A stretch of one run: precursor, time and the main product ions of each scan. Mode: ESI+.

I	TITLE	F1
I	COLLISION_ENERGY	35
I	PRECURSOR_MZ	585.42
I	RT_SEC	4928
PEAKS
338.806,4
345.224,9
384.245,8
398.120,28
404.177,6
412.173,100
415.127,5
423.837,10
429.060,11
440.513,9
463.853,14
533.369,11
553.434,16
564.030,14
567.797,46
576.902,9

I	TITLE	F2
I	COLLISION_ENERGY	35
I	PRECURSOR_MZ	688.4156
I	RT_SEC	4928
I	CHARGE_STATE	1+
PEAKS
263.900,50
279.260,39
297.123,25
311.024,55
389.165,36
410.060,54
444.271,60
470.698,25
556.395,46
575.911,50
587.480,25
596.737,39
607.422,34
608.170,33
615.531,25
628.553,60
642.498,25
644.623,100
653.359,26
670.253,93
670.927,64
679.684,24

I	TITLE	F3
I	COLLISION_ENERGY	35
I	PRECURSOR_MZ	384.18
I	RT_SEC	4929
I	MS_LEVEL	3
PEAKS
237.192,6
254.249,41
272.124,5
339.142,11
356.147,100
366.212,24

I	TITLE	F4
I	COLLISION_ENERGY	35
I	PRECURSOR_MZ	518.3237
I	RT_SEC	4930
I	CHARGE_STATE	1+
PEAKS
183.964,16
500.452,100

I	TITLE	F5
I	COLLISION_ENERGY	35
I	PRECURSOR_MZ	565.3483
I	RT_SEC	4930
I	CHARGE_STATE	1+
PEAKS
254.282,4
357.171,17
384.155,100
385.223,100
547.878,5
548.505,8
556.593,4

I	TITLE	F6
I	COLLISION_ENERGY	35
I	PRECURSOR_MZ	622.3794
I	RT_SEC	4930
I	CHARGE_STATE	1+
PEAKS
321.389,6
353.285,20
371.156,18
389.290,46
390.069,6
401.332,5
406.330,5
407.424,33
425.284,100
441.353,6
508.998,24
546.705,5
551.355,11
552.994,5
556.208,5
557.152,5
568.251,5
598.274,7
603.469,5
604.192,22
605.639,5
612.555,15

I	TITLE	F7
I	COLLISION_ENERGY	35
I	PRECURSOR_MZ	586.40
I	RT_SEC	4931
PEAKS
226.266,21
245.158,54
342.096,24
360.324,6
381.165,17
400.347,19
406.487,6
413.280,21
419.252,8
430.295,8
436.065,7
454.256,6
455.244,96
532.495,34
550.310,5
551.333,13
557.963,14
568.313,100
577.765,6

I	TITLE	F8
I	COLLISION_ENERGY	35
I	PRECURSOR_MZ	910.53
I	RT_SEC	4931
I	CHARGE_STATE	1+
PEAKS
410.389,20
431.083,44
563.522,19
566.607,14
580.533,29
590.698,31
621.758,24
686.490,27
694.490,46
704.318,17
713.761,42
764.515,74
792.524,20
794.171,31
810.697,15
812.450,37
822.471,100
842.215,24
842.997,66
858.431,25
868.918,15
892.731,27

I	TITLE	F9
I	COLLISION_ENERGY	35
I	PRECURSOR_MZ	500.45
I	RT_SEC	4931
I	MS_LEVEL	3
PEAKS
317.334,4
441.386,100

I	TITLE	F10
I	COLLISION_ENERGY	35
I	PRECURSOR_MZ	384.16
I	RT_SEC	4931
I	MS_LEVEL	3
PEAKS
254.291,37
272.254,7
338.406,4
339.038,18
356.165,100
366.206,24

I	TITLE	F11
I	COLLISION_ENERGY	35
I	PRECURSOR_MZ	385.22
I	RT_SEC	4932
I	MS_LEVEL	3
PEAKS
238.198,7
254.222,18
255.298,18
339.130,5
339.932,13
356.215,12
357.198,100
366.322,4
367.331,24

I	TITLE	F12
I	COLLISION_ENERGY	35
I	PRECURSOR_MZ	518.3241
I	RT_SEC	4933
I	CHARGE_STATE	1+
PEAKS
184.026,17
500.347,100

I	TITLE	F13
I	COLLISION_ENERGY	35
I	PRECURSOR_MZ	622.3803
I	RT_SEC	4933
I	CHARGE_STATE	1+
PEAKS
273.319,4
307.259,6
317.176,8
353.167,16
359.281,14
361.356,6
371.313,31
389.196,29
407.251,37
425.273,100
462.662,4
508.988,10
529.478,4
578.378,8
589.398,7
602.478,5
605.124,9

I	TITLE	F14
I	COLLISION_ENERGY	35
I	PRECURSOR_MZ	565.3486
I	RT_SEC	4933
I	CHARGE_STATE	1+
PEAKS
384.180,100
385.251,57

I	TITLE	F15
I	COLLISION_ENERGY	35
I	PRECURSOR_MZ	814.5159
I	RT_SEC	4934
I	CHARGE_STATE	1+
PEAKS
283.685,5
435.447,5
461.392,6
582.328,15
681.573,100
683.612,5
689.688,7
701.404,5
715.963,5
748.437,9
795.498,9
796.522,15

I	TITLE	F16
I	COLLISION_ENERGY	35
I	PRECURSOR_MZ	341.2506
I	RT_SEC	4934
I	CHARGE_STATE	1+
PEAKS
247.231,5
305.111,4
323.236,100

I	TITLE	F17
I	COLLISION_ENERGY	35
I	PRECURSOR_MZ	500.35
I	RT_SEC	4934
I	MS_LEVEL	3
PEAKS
161.279,14
163.126,13
418.369,11
441.280,100
458.570,4
464.397,4
491.022,6

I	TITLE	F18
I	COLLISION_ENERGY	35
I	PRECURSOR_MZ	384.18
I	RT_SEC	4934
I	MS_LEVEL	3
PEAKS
179.142,7
254.075,12
338.518,13
339.170,13
356.137,100
366.311,35

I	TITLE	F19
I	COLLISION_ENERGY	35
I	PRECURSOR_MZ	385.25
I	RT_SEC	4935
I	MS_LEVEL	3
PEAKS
237.075,4
254.399,4
255.337,30
340.022,15
356.345,16
357.242,100
366.742,6
367.357,33

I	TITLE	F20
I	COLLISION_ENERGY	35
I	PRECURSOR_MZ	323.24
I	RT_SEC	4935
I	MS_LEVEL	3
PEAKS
130.976,15
141.028,8
149.090,12
163.085,12
167.378,8
169.265,8
171.139,26
183.068,31
189.237,11
191.193,13
196.975,10
205.180,12
210.975,13
217.210,14
220.914,8
245.298,30
247.300,64
267.396,18
279.501,9
281.301,12
295.303,17
305.317,100

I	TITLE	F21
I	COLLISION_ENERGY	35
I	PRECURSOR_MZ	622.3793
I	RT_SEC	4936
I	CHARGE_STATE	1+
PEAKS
280.964,15
317.291,7
325.166,5
343.338,13
353.290,5
359.076,8
361.405,6
371.400,28
389.358,26
407.343,36
424.519,8
425.260,100
427.012,7
442.778,5
465.451,4
508.664,16
509.415,6
537.517,5
604.437,4

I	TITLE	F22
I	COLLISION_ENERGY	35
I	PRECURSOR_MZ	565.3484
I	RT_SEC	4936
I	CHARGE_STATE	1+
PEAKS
356.155,11
357.150,9
384.180,100
385.216,80
548.365,5

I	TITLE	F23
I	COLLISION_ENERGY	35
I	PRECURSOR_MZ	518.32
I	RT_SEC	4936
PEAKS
184.074,17
492.338,4
500.427,100

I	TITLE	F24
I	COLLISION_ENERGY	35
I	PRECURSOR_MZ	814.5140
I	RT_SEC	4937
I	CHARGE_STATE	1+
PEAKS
328.286,8
423.326,6
459.334,10
476.359,7
517.618,5
582.227,17
584.089,5
607.164,6
617.408,6
631.494,7
640.692,7
655.442,7
668.947,5
681.342,100
698.647,9
716.565,6
726.555,9
739.755,5
778.488,13
795.523,25
796.528,8
797.223,9

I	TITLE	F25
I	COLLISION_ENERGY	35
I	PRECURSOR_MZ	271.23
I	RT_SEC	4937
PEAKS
148.961,6
155.988,4
158.052,11
215.187,9
216.182,4
217.047,18
225.070,19
235.129,53
243.169,11
247.934,8
253.070,100

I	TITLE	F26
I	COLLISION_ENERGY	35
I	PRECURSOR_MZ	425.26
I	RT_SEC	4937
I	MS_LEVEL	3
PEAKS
111.100,39
254.966,43
261.340,52
263.223,58
293.347,100
347.415,39
371.459,64
389.315,91

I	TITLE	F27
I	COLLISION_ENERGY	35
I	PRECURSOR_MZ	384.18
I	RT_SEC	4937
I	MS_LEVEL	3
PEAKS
237.424,5
254.303,39
272.056,4
338.848,15
356.190,100
366.294,26

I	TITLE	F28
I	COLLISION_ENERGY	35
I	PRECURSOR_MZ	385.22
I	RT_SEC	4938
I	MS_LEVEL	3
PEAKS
237.021,5
238.243,5
254.273,18
255.295,36
272.186,5
273.146,14
340.168,7
356.186,45
357.232,100
367.326,42

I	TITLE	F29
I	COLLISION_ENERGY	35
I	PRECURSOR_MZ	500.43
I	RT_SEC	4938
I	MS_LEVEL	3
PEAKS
441.376,100

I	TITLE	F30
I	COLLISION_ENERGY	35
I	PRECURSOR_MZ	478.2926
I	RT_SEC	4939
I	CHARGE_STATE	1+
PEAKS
337.267,57
417.093,4
460.207,100

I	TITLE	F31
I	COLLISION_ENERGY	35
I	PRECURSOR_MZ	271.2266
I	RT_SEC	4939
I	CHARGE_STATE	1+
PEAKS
153.008,18
158.121,14
197.148,4
215.083,7
216.749,5
225.103,7
235.219,14
243.124,15
253.150,100

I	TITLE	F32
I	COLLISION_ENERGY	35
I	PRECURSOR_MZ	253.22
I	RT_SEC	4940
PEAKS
150.966,5
171.164,5
183.161,8
193.190,4
197.037,8
217.120,17
235.156,100

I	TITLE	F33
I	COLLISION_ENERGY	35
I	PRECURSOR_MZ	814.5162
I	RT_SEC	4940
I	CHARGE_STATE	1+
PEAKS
326.078,14
354.756,13
363.420,13
392.103,26
458.268,14
459.534,16
521.444,17
597.729,28
614.889,14
642.511,12
681.161,100
700.105,19
726.460,14
739.083,18
748.031,13
765.357,14
768.420,13
771.150,19
777.680,20
792.317,21
795.792,23
796.767,57

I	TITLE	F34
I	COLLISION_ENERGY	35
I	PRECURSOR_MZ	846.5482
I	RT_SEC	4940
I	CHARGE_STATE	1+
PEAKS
487.237,18
553.286,19
585.739,16
610.781,19
634.277,22
635.059,18
655.331,24
673.813,12
691.665,20
715.843,25
718.486,18
723.719,17
728.482,13
757.507,13
758.578,15
771.363,15
786.557,13
794.459,18
800.946,18
819.748,20
828.805,82
829.494,100

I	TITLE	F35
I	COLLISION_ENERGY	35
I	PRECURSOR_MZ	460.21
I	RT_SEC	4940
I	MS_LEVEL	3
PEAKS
155.043,23
163.014,15
172.976,8
191.204,7
215.208,10
245.131,30
253.029,9
263.222,96
269.077,17
271.485,8
283.162,6
289.410,19
294.325,6
306.453,28
343.342,13
361.103,7
417.186,100
458.280,22

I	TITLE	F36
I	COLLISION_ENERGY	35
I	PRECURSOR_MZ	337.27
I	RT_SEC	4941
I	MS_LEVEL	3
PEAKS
97.102,23
106.690,24
108.997,17
122.925,19
135.126,30
147.132,28
150.961,22
161.049,38
167.046,19
175.255,19
177.057,37
185.301,20
189.131,20
191.073,34
215.242,18
220.930,27
245.355,35
255.454,19
263.200,100
277.513,18
283.331,25
319.304,96

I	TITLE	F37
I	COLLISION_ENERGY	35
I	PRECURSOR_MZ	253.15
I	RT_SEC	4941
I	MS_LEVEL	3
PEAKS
128.886,36
139.063,13
141.185,30
183.165,35
195.582,32
197.102,14
225.013,29
235.197,100
244.671,50

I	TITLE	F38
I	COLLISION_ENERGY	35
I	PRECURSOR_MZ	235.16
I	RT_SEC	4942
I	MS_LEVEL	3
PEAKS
146.922,4
161.068,6
207.207,5
217.118,100

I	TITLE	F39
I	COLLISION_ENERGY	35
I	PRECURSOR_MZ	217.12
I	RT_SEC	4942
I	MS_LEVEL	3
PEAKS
95.115,5
121.069,24
123.118,9
133.179,21
134.945,9
147.187,15
161.100,100
175.135,48
180.988,14
189.238,12

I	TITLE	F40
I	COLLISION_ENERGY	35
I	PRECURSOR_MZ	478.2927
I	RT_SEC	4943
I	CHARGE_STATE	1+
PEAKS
263.264,4
337.349,60
417.351,5
460.232,100

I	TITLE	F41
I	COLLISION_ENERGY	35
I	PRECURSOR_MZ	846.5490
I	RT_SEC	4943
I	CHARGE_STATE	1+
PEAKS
323.227,27
491.861,19
542.274,8
561.472,5
576.157,17
581.589,16
688.598,17
695.365,9
715.528,12
772.882,18
779.027,74
794.463,19
799.735,82
823.848,9
828.604,100
829.205,34

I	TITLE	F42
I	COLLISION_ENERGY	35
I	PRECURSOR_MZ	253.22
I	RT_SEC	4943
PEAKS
151.033,5
157.034,4
168.990,6
183.009,7
193.202,4
197.107,11
217.114,19
235.142,100

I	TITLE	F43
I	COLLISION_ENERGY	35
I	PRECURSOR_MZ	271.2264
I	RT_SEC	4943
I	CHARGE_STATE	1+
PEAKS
153.058,17
158.079,12
168.994,8
197.062,7
215.111,7
225.122,21
235.187,14
243.020,18
253.042,100

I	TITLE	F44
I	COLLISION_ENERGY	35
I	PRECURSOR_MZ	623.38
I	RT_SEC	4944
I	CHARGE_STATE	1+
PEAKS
294.228,10
338.294,9
359.415,7
360.977,12
369.150,8
372.347,14
377.363,20
390.195,24
393.953,8
408.496,21
419.403,9
425.203,24
426.235,100
461.785,8
467.724,23
476.852,9
478.042,9
557.765,20
578.158,8
605.144,18
609.708,14
614.316,24

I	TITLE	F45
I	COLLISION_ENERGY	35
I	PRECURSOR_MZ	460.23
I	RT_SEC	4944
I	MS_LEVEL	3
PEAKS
184.251,14
198.317,36
263.012,30
362.153,26
417.446,100
449.669,9

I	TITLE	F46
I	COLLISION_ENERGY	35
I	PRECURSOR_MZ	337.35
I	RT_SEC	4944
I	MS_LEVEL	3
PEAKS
96.882,20
130.977,28
149.182,38
165.405,26
172.700,51
189.038,16
235.287,51
245.548,19
263.253,100
301.155,48
319.104,23

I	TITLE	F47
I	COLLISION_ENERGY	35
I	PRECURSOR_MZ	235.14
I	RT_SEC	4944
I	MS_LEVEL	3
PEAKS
161.096,5
175.220,11
217.266,100

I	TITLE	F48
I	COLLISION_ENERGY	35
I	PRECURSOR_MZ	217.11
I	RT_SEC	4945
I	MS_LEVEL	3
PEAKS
107.237,12
109.059,9
119.178,14
120.914,21
122.942,15
125.716,14
132.944,27
135.172,35
147.101,34
149.136,9
161.033,100
175.107,88
189.140,24
199.242,8

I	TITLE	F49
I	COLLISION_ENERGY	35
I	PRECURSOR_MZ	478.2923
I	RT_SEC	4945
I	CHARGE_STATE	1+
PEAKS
337.330,55
417.185,6
460.329,100

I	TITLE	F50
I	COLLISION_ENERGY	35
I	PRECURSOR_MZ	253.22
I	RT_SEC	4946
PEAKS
151.077,4
156.982,5
169.104,4
182.943,8
193.084,5
196.991,9
217.210,19
235.185,100

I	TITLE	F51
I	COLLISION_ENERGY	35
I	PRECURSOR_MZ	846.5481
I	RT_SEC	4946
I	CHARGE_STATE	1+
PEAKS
518.225,16
586.355,17
606.523,15
696.069,19
709.945,15
730.686,12
740.346,14
771.634,14
772.674,16
784.573,25
788.512,17
792.889,13
793.561,28
798.700,37
799.466,100
800.632,42
802.518,15
810.492,31
814.485,22
821.157,23
827.629,47
828.614,94

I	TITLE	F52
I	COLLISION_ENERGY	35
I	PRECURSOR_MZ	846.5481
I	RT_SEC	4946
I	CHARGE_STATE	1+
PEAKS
437.319,27
444.833,15
577.068,16
579.533,16
622.052,41
668.130,39
672.273,28
674.003,35
686.480,18
699.965,23
741.268,16
765.490,44
800.414,100
801.675,31
802.666,18
803.666,43
814.463,14
821.207,24
828.761,60
829.614,64
830.516,18
834.895,19

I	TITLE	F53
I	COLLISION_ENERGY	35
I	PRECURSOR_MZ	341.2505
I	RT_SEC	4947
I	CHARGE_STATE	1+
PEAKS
323.278,100

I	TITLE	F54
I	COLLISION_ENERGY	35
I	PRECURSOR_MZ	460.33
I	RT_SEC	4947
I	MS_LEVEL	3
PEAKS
164.985,6
244.297,4
245.285,33
259.190,5
263.251,100
276.995,6
289.326,8
306.357,33
388.190,6
417.085,65
442.317,7

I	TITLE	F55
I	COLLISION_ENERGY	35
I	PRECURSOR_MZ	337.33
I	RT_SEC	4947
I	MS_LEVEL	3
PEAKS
113.071,12
119.140,25
120.994,13
122.806,22
135.019,9
147.241,12
148.759,16
153.053,34
161.056,36
163.178,50
175.195,24
177.166,9
179.176,11
189.199,12
199.359,11
203.221,22
219.397,9
243.301,35
245.334,46
261.367,24
263.446,23
319.431,100

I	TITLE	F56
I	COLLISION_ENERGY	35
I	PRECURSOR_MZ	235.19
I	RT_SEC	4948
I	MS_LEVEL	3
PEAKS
161.141,5
175.125,8
217.126,100

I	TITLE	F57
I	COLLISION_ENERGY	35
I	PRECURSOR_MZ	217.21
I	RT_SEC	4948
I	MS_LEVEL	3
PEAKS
70.133,14
106.939,9
121.158,31
135.225,24
147.055,40
149.253,11
161.015,100
175.427,38
189.229,6
213.611,10

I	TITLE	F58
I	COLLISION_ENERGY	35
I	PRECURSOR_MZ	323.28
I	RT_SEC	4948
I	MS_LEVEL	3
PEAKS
93.146,8
107.020,6
130.912,5
135.105,13
149.134,12
157.130,12
168.999,10
180.942,6
183.117,31
197.194,9
217.265,10
225.227,5
241.185,7
245.221,41
247.381,37
251.211,5
263.211,5
277.152,9
279.325,5
287.222,13
295.280,24
305.330,100

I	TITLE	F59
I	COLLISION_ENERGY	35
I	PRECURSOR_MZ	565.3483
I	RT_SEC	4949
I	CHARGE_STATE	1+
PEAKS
356.101,8
384.248,100
547.292,4

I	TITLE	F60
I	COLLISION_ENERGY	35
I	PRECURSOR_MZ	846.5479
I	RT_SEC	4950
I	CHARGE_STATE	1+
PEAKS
496.082,15
504.269,15
577.668,21
579.381,13
616.582,13
700.390,24
729.847,25
745.915,13
754.119,37
757.668,18
766.635,13
767.517,15
779.621,17
792.943,27
798.323,14
799.611,95
800.722,52
810.319,31
814.610,20
828.076,100
828.860,24
837.195,17

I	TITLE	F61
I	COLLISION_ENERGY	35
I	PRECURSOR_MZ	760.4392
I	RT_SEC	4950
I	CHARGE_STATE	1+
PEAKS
309.292,53
370.446,47
441.519,55
479.735,56
484.391,27
504.569,45
531.983,32
616.582,78
618.139,100
619.103,78
625.622,28
626.260,50
629.384,65
631.398,94
659.657,66
675.524,34
676.268,56
714.298,31
724.182,25
741.549,78
742.401,38
743.285,93

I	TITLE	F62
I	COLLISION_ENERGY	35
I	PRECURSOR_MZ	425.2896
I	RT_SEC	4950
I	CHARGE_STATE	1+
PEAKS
245.271,4
261.153,15
263.174,13
294.150,6
313.272,5
315.324,6
331.357,20
341.413,21
347.268,5
353.279,5
359.341,100
371.349,21
377.435,4
389.294,15
406.790,9
407.422,39

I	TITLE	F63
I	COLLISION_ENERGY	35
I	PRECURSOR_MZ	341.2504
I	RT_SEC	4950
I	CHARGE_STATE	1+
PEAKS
247.247,6
323.293,100

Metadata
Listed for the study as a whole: food metagenome, blank sample
Mass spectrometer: LTQ-FT (Thermo Fisher Scientific)
Sample: food: Natto; organism: food metagenome
Study: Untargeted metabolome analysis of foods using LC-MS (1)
